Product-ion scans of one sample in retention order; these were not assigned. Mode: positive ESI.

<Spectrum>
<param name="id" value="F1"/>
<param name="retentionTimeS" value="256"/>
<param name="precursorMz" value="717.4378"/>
<MZ>173.0956 177.1123 295.2078 313.2147 314.2181 341.2125 357.2018 359.2209 360.2281 381.2059</MZ>
<y>7.0 9.4 12.4 9.7 10.6 25.5 8.8 100.0 39.2 6.9</y>
</Spectrum>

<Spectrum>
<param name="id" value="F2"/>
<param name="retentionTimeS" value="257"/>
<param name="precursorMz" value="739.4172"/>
<MZ>333.1334 341.2074 359.2261 360.2239 379.1903 381.2073 382.1591 382.2039 384.1879 739.4076</MZ>
<y>7.1 6.6 10.4 6.8 8.6 100.0 11.1 28.1 7.5 9.5</y>
</Spectrum>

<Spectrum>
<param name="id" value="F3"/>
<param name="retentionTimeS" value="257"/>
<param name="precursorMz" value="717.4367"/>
<MZ>157.1103 187.1490 228.1942 313.2173 314.2194 341.2112 359.2204 360.2220 361.2285 433.1931</MZ>
<y>7.7 7.7 7.7 32.0 10.4 17.1 100.0 27.9 10.0 8.5</y>
</Spectrum>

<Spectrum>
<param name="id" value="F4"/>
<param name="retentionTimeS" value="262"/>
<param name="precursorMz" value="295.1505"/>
<MZ>98.1037 135.1218 138.0389 178.1270 235.1245 236.1283 238.0602 273.0941 293.1309 295.1508</MZ>
<y>8.8 18.1 9.0 8.5 14.9 9.0 9.8 9.3 14.4 100.0</y>
</Spectrum>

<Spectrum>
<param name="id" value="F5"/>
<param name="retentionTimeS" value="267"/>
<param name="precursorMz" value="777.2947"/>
<MZ>113.1196 156.0815 166.0786 193.0456 195.1251 307.1084 440.8548 566.0152 756.2935 777.2988</MZ>
<y>10.8 9.1 7.0 7.0 7.0 8.6 6.7 6.7 7.7 100.0</y>
</Spectrum>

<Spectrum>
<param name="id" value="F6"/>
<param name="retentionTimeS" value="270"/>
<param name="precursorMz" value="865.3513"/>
<MZ>221.1365 262.8907 341.2164 385.0887 463.1526 529.2105 861.3998 862.4047 863.3494 865.3405</MZ>
<y>8.9 11.3 14.0 11.6 10.5 21.2 14.0 12.9 9.1 100.0</y>
</Spectrum>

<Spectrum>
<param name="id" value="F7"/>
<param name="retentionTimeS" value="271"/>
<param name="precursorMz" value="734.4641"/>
<MZ>295.2077 313.2173 341.2119 342.2086 359.2192 360.2265 376.2463 381.2030 544.2105 672.4222</MZ>
<y>22.0 40.2 89.3 17.1 100.0 28.7 30.0 72.7 16.0 10.2</y>
</Spectrum>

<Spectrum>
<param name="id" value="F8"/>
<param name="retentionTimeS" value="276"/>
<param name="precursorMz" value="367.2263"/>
<MZ>99.0826 121.0641 135.0826 171.0885 199.1095 239.1426 321.2209 331.2039 349.2166 365.1983</MZ>
<y>39.4 100.0 56.6 55.6 48.5 44.4 45.5 53.5 72.7 52.5</y>
</Spectrum>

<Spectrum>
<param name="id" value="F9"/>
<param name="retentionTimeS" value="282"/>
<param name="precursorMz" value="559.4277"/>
<MZ>117.0905 175.1332 206.7724 233.1765 510.8293 540.3487 541.3933 542.3912 557.3047 559.4309</MZ>
<y>71.9 57.1 17.5 40.1 17.5 17.5 100.0 24.9 23.0 44.2</y>
</Spectrum>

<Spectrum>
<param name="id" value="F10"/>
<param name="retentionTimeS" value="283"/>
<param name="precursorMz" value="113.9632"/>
<MZ>90.9463 99.0088 100.9405 108.9574 113.9630</MZ>
<y>75.0 6.4 6.4 22.4 100.0</y>
</Spectrum>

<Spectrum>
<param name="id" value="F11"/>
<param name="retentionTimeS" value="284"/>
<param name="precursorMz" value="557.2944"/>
<MZ>87.0436 89.0641 117.0901 131.0676 175.1341 535.0203 541.3953 542.4051 555.1698 555.2859</MZ>
<y>13.2 11.0 24.3 14.2 13.9 13.2 100.0 19.9 20.8 11.7</y>
</Spectrum>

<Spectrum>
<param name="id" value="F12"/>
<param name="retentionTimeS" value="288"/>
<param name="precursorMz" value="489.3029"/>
<MZ>97.1067 191.0742 195.0939 207.0483 394.0140 416.2784 442.1474 452.1617 468.6867 489.3070</MZ>
<y>25.8 11.6 10.3 11.9 13.2 12.2 10.6 11.6 11.6 100.0</y>
</Spectrum>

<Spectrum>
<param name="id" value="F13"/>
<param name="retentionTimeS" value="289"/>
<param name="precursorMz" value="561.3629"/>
<MZ>118.0780 130.0789 137.1356 142.1027 175.9328 273.1498 395.1853 515.3190 559.4006 561.3665</MZ>
<y>9.7 15.5 8.4 10.4 11.7 11.3 12.6 12.6 10.7 100.0</y>
</Spectrum>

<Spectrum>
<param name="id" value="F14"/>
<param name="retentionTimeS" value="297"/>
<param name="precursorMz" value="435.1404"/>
<MZ>180.9926 195.1382 407.1274 409.1655 412.1280 413.1251 430.1328 431.1321 432.1413 435.1410</MZ>
<y>14.0 8.3 24.5 12.0 32.8 11.0 100.0 18.8 11.2 9.5</y>
</Spectrum>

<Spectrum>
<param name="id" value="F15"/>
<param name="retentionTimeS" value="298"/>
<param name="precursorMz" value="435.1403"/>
<MZ>100.0752 367.0689 369.0820 391.1448 407.1188 412.1253 413.1273 430.1390 432.1305 433.1357</MZ>
<y>14.2 17.6 24.2 14.8 30.6 68.5 31.5 100.0 27.0 16.4</y>
</Spectrum>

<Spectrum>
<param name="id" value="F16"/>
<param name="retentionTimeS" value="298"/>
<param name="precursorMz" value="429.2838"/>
<MZ>92.0562 191.0962 282.9237 314.2287 362.0951 387.1996 387.2363 414.2125 427.2651 429.2840</MZ>
<y>8.2 7.3 9.5 10.7 8.2 9.1 13.0 8.2 7.7 100.0</y>
</Spectrum>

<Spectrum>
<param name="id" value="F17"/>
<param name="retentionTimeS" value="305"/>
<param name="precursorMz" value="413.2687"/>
<MZ>117.0918 331.1586 349.1134 351.1764 369.1421 391.1479 392.1507 397.3057 411.1897 413.2699</MZ>
<y>5.1 4.9 4.9 9.4 5.7 5.9 6.1 5.2 10.3 100.0</y>
</Spectrum>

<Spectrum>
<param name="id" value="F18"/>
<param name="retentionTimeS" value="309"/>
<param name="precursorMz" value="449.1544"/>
<MZ>149.1349 385.1170 405.1544 421.1377 426.1442 427.1341 442.1556 444.1529 445.1486 446.1191</MZ>
<y>18.2 15.3 23.0 47.2 31.5 13.9 15.3 100.0 35.5 17.9</y>
</Spectrum>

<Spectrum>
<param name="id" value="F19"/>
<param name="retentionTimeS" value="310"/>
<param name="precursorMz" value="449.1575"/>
<MZ>383.1012 421.1357 422.1382 426.1411 427.1378 428.1338 428.1812 444.1494 445.1588 446.1433</MZ>
<y>22.3 26.4 13.8 62.1 12.2 11.2 9.3 100.0 10.1 20.3</y>
</Spectrum>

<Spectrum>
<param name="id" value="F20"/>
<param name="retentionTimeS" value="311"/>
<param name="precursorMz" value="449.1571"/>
<MZ>173.1359 213.0360 383.0952 405.1635 421.1360 423.1331 426.1379 427.1418 444.1462 445.1497</MZ>
<y>12.5 14.5 31.8 25.0 30.6 12.8 53.0 13.5 100.0 18.8</y>
</Spectrum>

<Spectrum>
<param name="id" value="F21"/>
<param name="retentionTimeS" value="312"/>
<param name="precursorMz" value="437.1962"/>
<MZ>297.2433 388.1317 407.1195 408.1299 409.1664 412.1142 413.1188 430.1344 430.1713 437.1968</MZ>
<y>5.0 5.1 7.9 7.0 4.6 8.0 4.9 24.3 5.7 100.0</y>
</Spectrum>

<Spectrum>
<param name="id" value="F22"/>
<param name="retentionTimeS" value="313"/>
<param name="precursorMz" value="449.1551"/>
<MZ>383.1025 405.1658 421.1350 422.1479 423.1768 426.1367 427.1560 444.1490 445.1503 446.1532</MZ>
<y>17.5 11.3 39.7 12.9 14.3 45.8 16.8 100.0 22.7 11.8</y>
</Spectrum>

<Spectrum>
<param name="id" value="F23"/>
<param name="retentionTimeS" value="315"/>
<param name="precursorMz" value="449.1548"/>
<MZ>367.1031 381.0807 403.1253 405.1566 421.1326 422.1382 426.1387 427.1482 444.1482 445.1527</MZ>
<y>22.4 31.1 26.9 23.0 59.2 33.8 78.9 43.5 100.0 44.1</y>
</Spectrum>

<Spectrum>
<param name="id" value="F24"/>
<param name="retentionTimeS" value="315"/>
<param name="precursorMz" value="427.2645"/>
<MZ>198.0533 247.2583 254.2479 285.2434 286.2445 365.2137 408.2557 409.2491 425.2355 427.2669</MZ>
<y>4.8 3.7 8.7 100.0 18.4 6.8 10.2 5.8 3.6 11.9</y>
</Spectrum>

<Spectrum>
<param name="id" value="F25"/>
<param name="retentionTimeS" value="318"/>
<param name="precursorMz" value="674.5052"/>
<MZ>89.0606 145.0978 175.1131 227.1789 255.1722 358.1456 359.1446 510.8186 671.3922 674.4972</MZ>
<y>18.1 15.1 16.4 13.8 16.4 17.7 20.7 15.1 16.4 100.0</y>
</Spectrum>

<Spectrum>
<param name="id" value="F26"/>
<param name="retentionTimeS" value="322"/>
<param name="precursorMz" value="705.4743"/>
<MZ>91.0543 121.1022 161.1282 215.1751 247.1705 275.1958 357.1376 357.2780 358.2801 375.2919</MZ>
<y>3.9 3.6 5.4 6.2 4.6 4.1 4.3 100.0 33.1 12.1</y>
</Spectrum>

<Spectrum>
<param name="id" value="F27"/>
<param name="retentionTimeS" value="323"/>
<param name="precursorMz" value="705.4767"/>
<MZ>133.0938 149.1324 175.1458 187.1468 195.1371 243.2109 339.2693 357.1512 357.2778 358.2867</MZ>
<y>6.9 5.7 8.6 6.9 8.8 7.9 11.7 7.7 100.0 16.3</y>
</Spectrum>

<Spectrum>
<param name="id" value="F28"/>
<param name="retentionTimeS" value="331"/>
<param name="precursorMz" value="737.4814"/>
<MZ>121.0650 135.1152 173.0955 189.1638 269.1884 323.2402 351.2313 369.2426 370.2428 371.2505</MZ>
<y>23.5 8.2 6.7 5.3 17.2 9.6 8.1 100.0 27.1 5.3</y>
</Spectrum>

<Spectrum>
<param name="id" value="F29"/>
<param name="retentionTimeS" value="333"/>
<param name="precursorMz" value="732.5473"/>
<MZ>117.0889 137.1372 293.2294 385.1701 387.1385 435.2345 654.1376 669.7355 715.5224 732.5535</MZ>
<y>16.9 19.3 16.1 24.1 16.5 16.5 18.9 16.1 31.3 100.0</y>
</Spectrum>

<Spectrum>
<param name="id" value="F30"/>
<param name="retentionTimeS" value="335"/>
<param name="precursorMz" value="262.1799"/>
<MZ>149.0943 173.0782 188.1089 206.1288 229.1452 234.2141 244.1426 244.1712 245.1739 262.1813</MZ>
<y>2.5 3.2 3.2 2.7 20.9 2.6 2.7 43.5 10.0 100.0</y>
</Spectrum>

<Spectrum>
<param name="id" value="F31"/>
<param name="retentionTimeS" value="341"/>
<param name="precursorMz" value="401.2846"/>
<MZ>116.0731 133.0849 133.9690 141.0897 163.1467 192.9881 326.9849 359.0056 399.2592 401.2874</MZ>
<y>10.6 9.7 21.6 9.1 10.6 9.7 9.7 9.4 13.1 100.0</y>
</Spectrum>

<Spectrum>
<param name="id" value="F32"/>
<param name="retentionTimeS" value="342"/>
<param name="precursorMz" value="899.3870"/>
<MZ>171.1180 176.0673 277.1967 599.2839 777.3890 837.4014 838.4084 839.3776 897.4108 899.3947</MZ>
<y>7.6 8.1 13.7 14.8 9.0 9.2 9.0 15.1 54.2 100.0</y>
</Spectrum>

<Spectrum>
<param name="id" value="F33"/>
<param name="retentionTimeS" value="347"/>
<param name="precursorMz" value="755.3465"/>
<MZ>133.0850 195.1177 515.2584 573.3013 633.3120 693.3487 695.3278 753.3675 753.5127 755.3498</MZ>
<y>9.8 10.8 14.1 10.3 9.6 14.1 9.4 100.0 9.6 72.9</y>
</Spectrum>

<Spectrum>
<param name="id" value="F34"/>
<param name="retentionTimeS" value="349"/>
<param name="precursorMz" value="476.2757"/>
<MZ>313.2753 369.0892 415.2265 431.1593 433.2346 434.2355 449.1615 454.1630 472.1727 476.2774</MZ>
<y>15.1 7.1 13.1 8.6 50.9 15.2 20.4 14.2 11.8 100.0</y>
</Spectrum>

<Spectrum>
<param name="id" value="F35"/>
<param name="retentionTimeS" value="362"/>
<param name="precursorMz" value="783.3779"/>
<MZ>133.0887 173.1312 657.3600 662.3621 663.3384 721.3734 723.3488 779.3997 781.3964 783.3788</MZ>
<y>10.8 11.4 17.3 9.9 10.8 19.6 28.5 22.2 90.5 100.0</y>
</Spectrum>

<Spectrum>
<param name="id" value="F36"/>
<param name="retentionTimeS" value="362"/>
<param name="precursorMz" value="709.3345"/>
<MZ>175.1467 327.2366 415.2448 445.7339 529.2726 589.3029 649.3210 668.3197 707.4257 709.3430</MZ>
<y>7.4 7.1 6.5 5.8 7.3 15.8 16.7 7.6 8.0 100.0</y>
</Spectrum>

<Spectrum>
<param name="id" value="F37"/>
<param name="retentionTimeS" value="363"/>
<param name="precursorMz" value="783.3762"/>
<MZ>541.3126 603.3180 661.3599 663.3459 723.3476 725.3501 779.3809 780.3864 781.4023 783.3805</MZ>
<y>9.0 24.0 11.3 11.8 11.3 9.3 14.4 9.0 98.2 100.0</y>
</Spectrum>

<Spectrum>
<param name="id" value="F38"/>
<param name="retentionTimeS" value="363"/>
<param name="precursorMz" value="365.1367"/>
<MZ>93.0626 107.0846 117.0779 132.9585 134.0832 159.1028 215.1736 291.1948 341.1407 365.1381</MZ>
<y>5.5 5.7 7.7 4.0 8.8 5.7 6.4 5.7 5.5 100.0</y>
</Spectrum>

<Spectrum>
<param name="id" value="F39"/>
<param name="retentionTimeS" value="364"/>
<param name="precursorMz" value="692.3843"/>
<MZ>89.0583 177.1094 255.2123 435.2760 555.3170 577.3020 615.3420 635.3433 637.3221 692.3885</MZ>
<y>45.8 36.2 48.6 35.8 44.3 44.0 100.0 39.4 52.8 76.2</y>
</Spectrum>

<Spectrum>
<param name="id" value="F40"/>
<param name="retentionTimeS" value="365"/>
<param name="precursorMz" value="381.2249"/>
<MZ>83.0091 161.1350 261.1754 321.2039 341.2176 342.2220 359.2247 379.2452 379.2848 381.2268</MZ>
<y>4.2 4.9 15.9 19.8 5.8 3.9 19.1 7.6 4.1 100.0</y>
</Spectrum>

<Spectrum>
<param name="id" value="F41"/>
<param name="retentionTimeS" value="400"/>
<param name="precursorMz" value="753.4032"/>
<MZ>175.1482 513.3204 573.3358 633.3476 691.4017 693.3730 694.3825 751.4304 751.5032 753.4039</MZ>
<y>10.1 12.9 10.0 15.5 8.6 18.4 8.5 33.9 21.8 100.0</y>
</Spectrum>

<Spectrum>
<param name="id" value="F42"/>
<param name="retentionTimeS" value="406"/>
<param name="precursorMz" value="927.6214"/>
<MZ>89.0593 745.4020 805.4517 865.4653 923.4972 923.6701 924.4935 924.6686 925.4751 927.6230</MZ>
<y>5.8 5.3 5.6 4.4 5.4 8.3 6.4 7.8 36.5 100.0</y>
</Spectrum>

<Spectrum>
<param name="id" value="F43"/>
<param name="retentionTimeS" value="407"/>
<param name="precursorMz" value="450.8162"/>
<MZ>89.0587 133.0853 166.0909 174.1119 177.1185 188.1020 210.1148 232.1318 351.2043 442.3091</MZ>
<y>100.0 74.5 18.6 35.2 37.2 22.8 29.0 20.9 72.9 26.7</y>
</Spectrum>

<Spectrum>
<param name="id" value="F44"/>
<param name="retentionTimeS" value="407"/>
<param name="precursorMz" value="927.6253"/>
<MZ>133.0869 685.3911 745.4194 865.4500 923.5120 923.6768 924.5055 924.6636 925.4808 927.6238</MZ>
<y>6.2 4.9 5.8 8.2 6.6 17.0 5.1 5.8 46.9 100.0</y>
</Spectrum>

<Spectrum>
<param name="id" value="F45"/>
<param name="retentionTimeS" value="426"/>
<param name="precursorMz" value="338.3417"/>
<MZ>81.0696 97.0988 111.1183 114.0812 139.1093 156.1417 191.1796 212.2356 319.3168 338.3379</MZ>
<y>8.8 16.4 16.4 13.5 9.4 15.7 11.0 10.4 12.3 100.0</y>
</Spectrum>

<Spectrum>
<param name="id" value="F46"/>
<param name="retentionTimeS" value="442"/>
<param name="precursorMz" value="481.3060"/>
<MZ>87.0450 89.0620 117.0897 123.1187 133.0831 177.1128 283.2643 284.2715 333.1844 481.3044</MZ>
<y>8.3 12.2 5.3 5.2 12.9 5.3 29.8 6.6 5.2 100.0</y>
</Spectrum>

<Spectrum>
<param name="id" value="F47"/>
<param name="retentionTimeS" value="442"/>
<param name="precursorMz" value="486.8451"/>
<MZ>85.1031 89.0592 133.0842 162.0205 177.1095 199.1259 254.1413 283.2625 373.7272 478.3351</MZ>
<y>62.3 100.0 39.4 57.1 47.4 39.4 60.6 36.0 33.2 80.6</y>
</Spectrum>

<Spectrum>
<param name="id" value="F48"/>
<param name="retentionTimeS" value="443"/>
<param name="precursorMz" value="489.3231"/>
<MZ>89.0599 133.0841 166.0925 177.1141 221.1361 232.1266 373.2121 478.3318 487.3380 489.3250</MZ>
<y>14.1 12.3 7.3 11.2 5.8 5.7 7.4 7.8 8.3 100.0</y>
</Spectrum>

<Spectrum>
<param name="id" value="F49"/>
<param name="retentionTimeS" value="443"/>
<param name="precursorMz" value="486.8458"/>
<MZ>89.0586 133.0847 177.1129 188.1043 210.1170 232.1257 276.1542 478.3310 478.8298 485.3442</MZ>
<y>100.0 63.3 18.6 20.3 15.6 13.6 18.9 28.1 30.3 13.3</y>
</Spectrum>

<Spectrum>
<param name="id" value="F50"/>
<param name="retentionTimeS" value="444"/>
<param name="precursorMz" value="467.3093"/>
<MZ>89.0578 102.0676 124.0814 133.0853 166.0873 177.1091 221.1360 351.2023 465.3152 467.3113</MZ>
<y>17.2 5.3 6.8 18.4 7.4 11.6 7.5 6.1 5.6 100.0</y>
</Spectrum>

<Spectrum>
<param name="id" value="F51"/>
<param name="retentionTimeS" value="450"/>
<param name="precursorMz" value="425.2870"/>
<MZ>80.0577 83.0847 196.1312 205.1947 299.2228 315.0927 355.1914 405.3081 409.3293 425.2894</MZ>
<y>2.6 2.3 2.4 2.7 2.9 2.2 2.5 2.2 3.8 100.0</y>
</Spectrum>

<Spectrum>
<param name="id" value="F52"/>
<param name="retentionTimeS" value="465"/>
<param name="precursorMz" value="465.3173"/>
<MZ>89.0593 98.9826 133.0824 215.1362 225.0476 241.1967 254.7175 406.2936 463.4054 465.3209</MZ>
<y>15.2 10.0 10.5 9.8 16.7 12.3 9.5 10.0 9.3 100.0</y>
</Spectrum>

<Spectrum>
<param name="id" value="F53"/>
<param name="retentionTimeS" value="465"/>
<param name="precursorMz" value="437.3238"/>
<MZ>98.9829 116.9928 163.1523 165.0907 187.0624 235.2404 267.1692 408.7745 435.3553 437.3258</MZ>
<y>100.0 13.0 4.1 3.6 3.1 3.5 4.7 3.7 5.4 79.6</y>
</Spectrum>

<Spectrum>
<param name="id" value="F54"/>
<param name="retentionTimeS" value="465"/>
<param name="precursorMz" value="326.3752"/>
<MZ>83.0853 95.0866 111.1135 125.1298 156.0924 186.2208 264.9091 265.2531 284.2887 326.3784</MZ>
<y>1.9 2.3 4.6 1.9 1.9 12.0 2.0 4.1 3.5 100.0</y>
</Spectrum>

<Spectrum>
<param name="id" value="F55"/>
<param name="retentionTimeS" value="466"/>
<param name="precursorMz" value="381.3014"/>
<MZ>84.0909 93.0700 147.1165 151.1463 198.1886 241.0862 252.0967 257.0805 281.2220 363.2632</MZ>
<y>97.0 93.9 75.8 84.8 84.8 78.8 100.0 81.8 90.9 90.9</y>
</Spectrum>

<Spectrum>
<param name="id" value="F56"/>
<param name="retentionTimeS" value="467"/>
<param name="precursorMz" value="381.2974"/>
<MZ>98.9838 109.1081 151.1476 203.1285 260.1391 321.3002 336.2964 365.2801 379.3338 381.2967</MZ>
<y>9.9 8.3 8.8 7.6 7.3 7.8 7.1 8.1 7.8 100.0</y>
</Spectrum>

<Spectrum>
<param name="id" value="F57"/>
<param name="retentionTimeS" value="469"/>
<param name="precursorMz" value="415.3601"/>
<MZ>111.1184 119.0870 151.0746 177.1124 191.1054 205.1235 277.2299 309.2805 347.1738 415.3605</MZ>
<y>9.7 17.1 100.0 11.8 27.4 14.7 9.2 8.2 10.3 7.9</y>
</Spectrum>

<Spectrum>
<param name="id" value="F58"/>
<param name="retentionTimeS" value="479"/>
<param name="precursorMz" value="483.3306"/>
<MZ>87.0429 117.0917 135.1065 173.1526 226.2199 301.2220 311.2901 480.5570 481.3606 483.3343</MZ>
<y>10.6 14.6 11.5 10.8 8.2 10.6 13.7 11.5 8.6 100.0</y>
</Spectrum>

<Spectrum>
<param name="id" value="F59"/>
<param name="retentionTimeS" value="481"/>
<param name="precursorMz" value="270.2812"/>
<MZ>158.9815 214.2246 270.2808</MZ>
<y>4.7 7.6 100.0</y>
</Spectrum>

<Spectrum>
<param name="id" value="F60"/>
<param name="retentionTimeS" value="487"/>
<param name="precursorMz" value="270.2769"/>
<MZ>84.0814 95.0841 222.8785 230.8052 270.2775</MZ>
<y>12.0 4.9 4.7 5.3 100.0</y>
</Spectrum>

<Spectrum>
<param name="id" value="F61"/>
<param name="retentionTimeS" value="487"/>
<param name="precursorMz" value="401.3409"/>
<MZ>119.0833 147.0850 157.1007 175.1088 190.1348 315.2135 341.2763 353.2082 365.3260 401.3441</MZ>
<y>15.4 8.8 18.2 9.1 9.4 10.7 9.4 11.0 17.9 100.0</y>
</Spectrum>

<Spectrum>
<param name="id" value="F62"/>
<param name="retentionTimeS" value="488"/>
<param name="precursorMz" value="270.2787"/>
<MZ>124.0847 139.1130 151.1470 163.1125 226.2568 252.2667 270.2812</MZ>
<y>3.4 4.0 3.4 3.5 3.3 3.0 100.0</y>
</Spectrum>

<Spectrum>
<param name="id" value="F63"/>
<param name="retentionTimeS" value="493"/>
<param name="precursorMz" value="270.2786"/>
<MZ>84.0800 85.0998 97.1017 111.1146 149.1299 193.8556 252.2720 270.2804</MZ>
<y>4.2 3.7 3.8 4.3 5.0 5.9 11.7 100.0</y>
</Spectrum>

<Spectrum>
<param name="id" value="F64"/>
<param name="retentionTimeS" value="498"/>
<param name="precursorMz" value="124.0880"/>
<MZ>83.0591 124.0861</MZ>
<y>3.7 100.0</y>
</Spectrum>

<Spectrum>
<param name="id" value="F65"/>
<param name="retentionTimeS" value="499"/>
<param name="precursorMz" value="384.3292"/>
<MZ>109.1040 130.0672 141.1658 150.1292 321.3163 334.2767 338.3405 364.2697 382.3202 384.3271</MZ>
<y>4.1 4.5 4.8 4.8 9.6 4.6 32.7 5.4 5.7 100.0</y>
</Spectrum>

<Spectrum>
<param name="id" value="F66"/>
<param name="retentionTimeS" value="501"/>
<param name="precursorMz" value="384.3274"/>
<MZ>132.0463 170.1540 183.2054 197.1923 207.2139 264.2493 338.3433 381.3723 382.3487 384.3288</MZ>
<y>3.6 5.5 3.3 3.4 4.2 5.7 23.5 5.8 4.3 100.0</y>
</Spectrum>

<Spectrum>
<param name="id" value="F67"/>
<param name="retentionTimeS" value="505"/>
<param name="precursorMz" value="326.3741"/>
<MZ>95.0178 97.1039 123.1153 186.2207 187.2269 214.2558 284.2957 285.3026 324.3276 326.3784</MZ>
<y>1.3 1.3 0.8 4.0 1.0 0.8 12.7 6.0 1.6 100.0</y>
</Spectrum>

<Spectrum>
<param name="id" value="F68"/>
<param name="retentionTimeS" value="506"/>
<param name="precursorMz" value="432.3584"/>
<MZ>98.9837 116.9946 152.0848 164.0814 189.0911 191.1055 198.9919 211.0099 430.3875 432.3542</MZ>
<y>100.0 12.2 7.7 10.7 7.9 47.9 7.9 6.5 8.3 49.5</y>
</Spectrum>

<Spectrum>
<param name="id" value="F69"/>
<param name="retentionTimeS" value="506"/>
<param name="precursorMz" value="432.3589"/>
<MZ>98.9837 116.9928 151.0743 164.0841 189.0874 191.1067 192.1088 414.3529 415.3497 432.3600</MZ>
<y>100.0 12.4 12.8 12.1 4.4 54.7 9.1 4.6 4.5 72.1</y>
</Spectrum>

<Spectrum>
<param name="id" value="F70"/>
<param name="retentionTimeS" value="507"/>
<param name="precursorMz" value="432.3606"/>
<MZ>81.0713 98.9831 116.9944 135.0812 164.0840 189.0881 191.1049 192.1120 203.1072 432.3613</MZ>
<y>5.8 100.0 9.6 4.3 9.2 4.2 38.4 10.6 4.1 24.8</y>
</Spectrum>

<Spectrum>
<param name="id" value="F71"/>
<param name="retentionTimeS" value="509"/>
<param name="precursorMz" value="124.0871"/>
<MZ>83.0614 124.0870</MZ>
<y>7.1 100.0</y>
</Spectrum>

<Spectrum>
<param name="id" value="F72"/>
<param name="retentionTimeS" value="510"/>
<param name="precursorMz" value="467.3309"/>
<MZ>149.0930 169.0753 187.1494 208.0615 217.1885 239.1494 298.2649 323.2709 464.2806 467.3344</MZ>
<y>7.0 6.6 8.1 9.6 6.4 11.0 6.8 5.8 6.0 100.0</y>
</Spectrum>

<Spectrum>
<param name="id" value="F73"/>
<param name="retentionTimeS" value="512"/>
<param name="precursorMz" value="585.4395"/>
<MZ>229.1424 283.2524 283.2728 465.3866 558.0143 582.4041 582.9111 583.3857 583.4125 585.4330</MZ>
<y>4.8 4.9 6.6 4.4 18.0 23.2 22.6 6.2 7.9 100.0</y>
</Spectrum>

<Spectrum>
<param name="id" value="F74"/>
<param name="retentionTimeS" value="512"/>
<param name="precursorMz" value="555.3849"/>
<MZ>86.0592 87.0352 89.0602 109.1017 118.0933 119.0871 205.1050 552.4818 553.4079 555.3843</MZ>
<y>7.3 4.3 5.0 6.4 7.3 4.4 6.3 6.9 4.6 100.0</y>
</Spectrum>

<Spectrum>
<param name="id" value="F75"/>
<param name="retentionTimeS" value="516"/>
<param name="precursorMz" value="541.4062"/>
<MZ>87.0424 97.0636 117.0918 142.0298 225.0592 282.2759 311.2986 538.3787 538.5264 541.4140</MZ>
<y>21.9 14.2 17.0 20.9 15.7 28.7 14.7 15.7 22.9 100.0</y>
</Spectrum>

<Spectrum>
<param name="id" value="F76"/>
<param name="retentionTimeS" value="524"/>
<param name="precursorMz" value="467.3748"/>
<MZ>105.0717 116.0636 147.1163 192.0681 224.0661 302.1485 341.2790 464.2891 465.2907 467.3704</MZ>
<y>5.4 6.2 6.4 7.0 6.4 6.4 7.4 7.2 6.4 100.0</y>
</Spectrum>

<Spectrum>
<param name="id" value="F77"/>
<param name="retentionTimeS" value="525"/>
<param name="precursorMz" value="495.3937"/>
<MZ>98.9837 99.1154 113.1320 116.9932 267.1705 268.1735 435.3578 436.3581 457.3438 493.3517</MZ>
<y>100.0 3.7 3.4 3.1 14.1 3.3 24.4 4.4 9.4 3.1</y>
</Spectrum>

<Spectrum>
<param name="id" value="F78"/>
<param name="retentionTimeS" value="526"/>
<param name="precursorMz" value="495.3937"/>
<MZ>98.9839 116.9970 267.1708 435.3580 436.3555 457.3358 493.2267</MZ>
<y>100.0 15.7 13.3 24.6 4.1 9.6 4.7</y>
</Spectrum>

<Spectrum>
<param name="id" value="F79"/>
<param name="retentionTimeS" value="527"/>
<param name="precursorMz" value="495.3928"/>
<MZ>98.9833 116.9930 267.1703 435.3594 436.3604 457.3423 493.5464</MZ>
<y>100.0 7.6 28.6 24.0 9.0 14.2 3.0</y>
</Spectrum>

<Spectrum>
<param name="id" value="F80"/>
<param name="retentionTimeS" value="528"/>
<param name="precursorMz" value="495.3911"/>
<MZ>98.9839 116.9940 267.1699 435.3580 436.3613 457.3409</MZ>
<y>100.0 4.2 12.9 30.4 6.6 11.2</y>
</Spectrum>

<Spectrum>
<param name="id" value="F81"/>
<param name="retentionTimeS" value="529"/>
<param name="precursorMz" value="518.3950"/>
<MZ>84.0440 98.9841 116.9922 267.1677 435.3612 439.3826 479.3244 515.3154 515.3540 516.3690</MZ>
<y>100.0 67.0 8.2 21.4 13.0 6.7 9.2 15.6 30.8 13.4</y>
</Spectrum>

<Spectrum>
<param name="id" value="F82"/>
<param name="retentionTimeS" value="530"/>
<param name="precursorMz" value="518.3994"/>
<MZ>84.0448 98.9834 136.1212 267.1741 268.1771 299.0612 435.3619 515.3486 516.3692 516.4899</MZ>
<y>100.0 47.4 8.7 11.5 8.2 8.7 39.2 50.6 9.7 8.4</y>
</Spectrum>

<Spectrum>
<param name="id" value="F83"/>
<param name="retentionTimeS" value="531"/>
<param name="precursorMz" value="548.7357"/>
<MZ>99.0815 101.0948 108.0840 117.0904 135.1010 175.1322 176.1343 204.1553 233.1770 546.3694</MZ>
<y>15.2 15.4 23.9 100.0 14.6 69.4 12.7 29.3 35.2 12.7</y>
</Spectrum>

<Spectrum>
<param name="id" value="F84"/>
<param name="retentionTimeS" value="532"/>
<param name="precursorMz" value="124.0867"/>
<MZ>123.0920 123.9649 124.0356 124.0867</MZ>
<y>2.8 10.1 2.2 100.0</y>
</Spectrum>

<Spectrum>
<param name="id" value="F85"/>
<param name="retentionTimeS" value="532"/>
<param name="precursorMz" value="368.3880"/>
<MZ>95.0879 117.0837 166.1541 170.0954 184.1849 200.2025 299.0870 302.1078 349.3338 368.3922</MZ>
<y>9.2 5.1 7.2 5.8 5.1 14.8 6.5 7.2 7.4 100.0</y>
</Spectrum>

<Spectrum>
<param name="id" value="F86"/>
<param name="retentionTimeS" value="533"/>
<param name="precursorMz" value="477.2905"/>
<MZ>98.9840 116.9951 267.1707 268.1716 435.3573 436.3662</MZ>
<y>100.0 8.7 17.2 3.6 21.0 5.3</y>
</Spectrum>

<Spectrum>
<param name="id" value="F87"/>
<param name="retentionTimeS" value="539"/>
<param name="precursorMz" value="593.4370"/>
<MZ>117.0922 229.9173 279.2447 310.3102 311.2874 348.2591 590.0509 590.4049 590.5012 593.4407</MZ>
<y>16.2 9.1 22.3 60.3 10.9 10.4 19.2 42.5 9.4 100.0</y>
</Spectrum>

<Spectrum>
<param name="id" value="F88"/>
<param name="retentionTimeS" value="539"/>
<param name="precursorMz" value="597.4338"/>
<MZ>87.0443 130.0878 165.1154 172.0880 200.1179 261.1610 410.1330 594.4316 594.5936 597.4340</MZ>
<y>7.2 11.0 6.1 7.6 7.4 8.0 7.4 15.9 18.6 100.0</y>
</Spectrum>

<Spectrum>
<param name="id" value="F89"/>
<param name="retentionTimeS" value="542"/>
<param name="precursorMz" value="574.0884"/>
<MZ>117.0913 131.0698 152.9693 175.1335 186.1241 195.1490 215.1495 233.1728 571.4157 572.0494</MZ>
<y>100.0 17.1 16.8 37.3 32.1 22.5 35.0 22.8 59.8 21.7</y>
</Spectrum>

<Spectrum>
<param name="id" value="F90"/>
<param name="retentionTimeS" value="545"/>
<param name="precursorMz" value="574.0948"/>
<MZ>81.0296 99.0792 117.0898 175.1322 186.1212 204.1496 215.1442 571.4213 572.0281 572.5270</MZ>
<y>17.1 21.2 100.0 48.6 16.5 21.4 35.4 39.5 14.7 14.7</y>
</Spectrum>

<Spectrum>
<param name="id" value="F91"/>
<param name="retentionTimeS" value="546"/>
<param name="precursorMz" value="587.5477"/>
<MZ>99.0828 117.0899 215.1420 233.1747 269.9331 433.9796 531.2476 558.0226 586.0475 587.5519</MZ>
<y>3.1 4.3 3.4 6.0 4.3 3.5 3.5 10.8 13.0 100.0</y>
</Spectrum>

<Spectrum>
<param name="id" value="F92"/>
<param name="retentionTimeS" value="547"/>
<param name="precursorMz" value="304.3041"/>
<MZ>80.0482 80.9494 152.1061 161.0980 169.1013 245.2074 302.3027 304.3013</MZ>
<y>8.0 2.8 1.9 2.0 2.3 2.4 1.9 100.0</y>
</Spectrum>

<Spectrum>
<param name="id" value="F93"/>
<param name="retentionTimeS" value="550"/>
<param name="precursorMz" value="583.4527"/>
<MZ>117.0890 215.1483 283.2592 311.2912 331.2393 438.7870 558.0127 580.5166 580.5627 583.4534</MZ>
<y>5.6 4.1 4.3 5.7 4.0 4.4 4.2 4.7 4.2 100.0</y>
</Spectrum>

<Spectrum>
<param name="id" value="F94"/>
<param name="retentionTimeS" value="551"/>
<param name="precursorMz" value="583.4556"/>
<MZ>81.0269 87.0424 103.0839 117.0912 186.1244 580.5500 581.2616 581.4167 581.9160 583.4565</MZ>
<y>2.0 2.0 1.8 4.6 1.7 5.3 1.9 2.8 1.8 100.0</y>
</Spectrum>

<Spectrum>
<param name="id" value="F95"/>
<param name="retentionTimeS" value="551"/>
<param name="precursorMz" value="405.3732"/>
<MZ>85.1029 98.9834 111.0448 149.0247 269.0959 283.2044 403.2287 403.3458 403.7352 405.3726</MZ>
<y>6.8 13.5 3.9 3.5 3.4 2.2 3.3 11.8 3.1 100.0</y>
</Spectrum>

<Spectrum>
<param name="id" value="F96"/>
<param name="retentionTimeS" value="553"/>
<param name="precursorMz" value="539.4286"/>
<MZ>268.2689 281.2988 282.2814 283.2793 299.3087 327.2089 479.3250 536.5526 537.5331 539.4269</MZ>
<y>2.8 2.8 14.2 4.9 5.6 3.2 4.3 2.8 15.7 100.0</y>
</Spectrum>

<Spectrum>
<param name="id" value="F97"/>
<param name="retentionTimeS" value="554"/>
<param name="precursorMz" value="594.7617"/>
<MZ>81.0301 87.0459 117.0902 175.1318 186.1245 215.1504 233.1760 244.1656 291.2181 302.2119</MZ>
<y>21.9 13.6 100.0 18.8 21.0 26.0 22.4 31.9 12.9 15.6</y>
</Spectrum>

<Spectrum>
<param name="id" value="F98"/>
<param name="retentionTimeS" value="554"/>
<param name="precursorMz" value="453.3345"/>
<MZ>98.9842 117.0027 120.0632 185.1392 187.0375 267.1704 450.3439 450.4149 450.4764 453.3292</MZ>
<y>33.8 16.6 11.4 13.5 42.1 12.4 8.6 11.0 9.0 100.0</y>
</Spectrum>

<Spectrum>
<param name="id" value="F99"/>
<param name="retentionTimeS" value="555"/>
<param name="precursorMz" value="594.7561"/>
<MZ>81.0314 99.0791 117.0907 175.1341 186.1239 215.1454 233.1719 310.3095 327.3381 387.2347</MZ>
<y>21.1 12.5 100.0 17.1 33.0 30.2 25.5 29.4 11.5 10.6</y>
</Spectrum>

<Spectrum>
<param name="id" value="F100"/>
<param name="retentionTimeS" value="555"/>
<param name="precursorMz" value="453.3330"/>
<MZ>98.9845 101.0560 158.1272 165.0938 187.0337 267.1708 436.3549 450.7315 451.2291 453.3392</MZ>
<y>100.0 8.1 13.7 8.1 31.3 18.9 11.1 9.8 13.7 94.5</y>
</Spectrum>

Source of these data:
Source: Homo sapiens
Acquired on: maXis impact HD
Study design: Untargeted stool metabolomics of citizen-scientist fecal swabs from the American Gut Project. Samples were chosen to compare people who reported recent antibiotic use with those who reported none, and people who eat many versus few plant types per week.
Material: stool (fecal swab)
Method: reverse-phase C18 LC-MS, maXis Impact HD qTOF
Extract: 90% ethanol-water
Title: American Gut Phase 1 - Metabolomics
Accession: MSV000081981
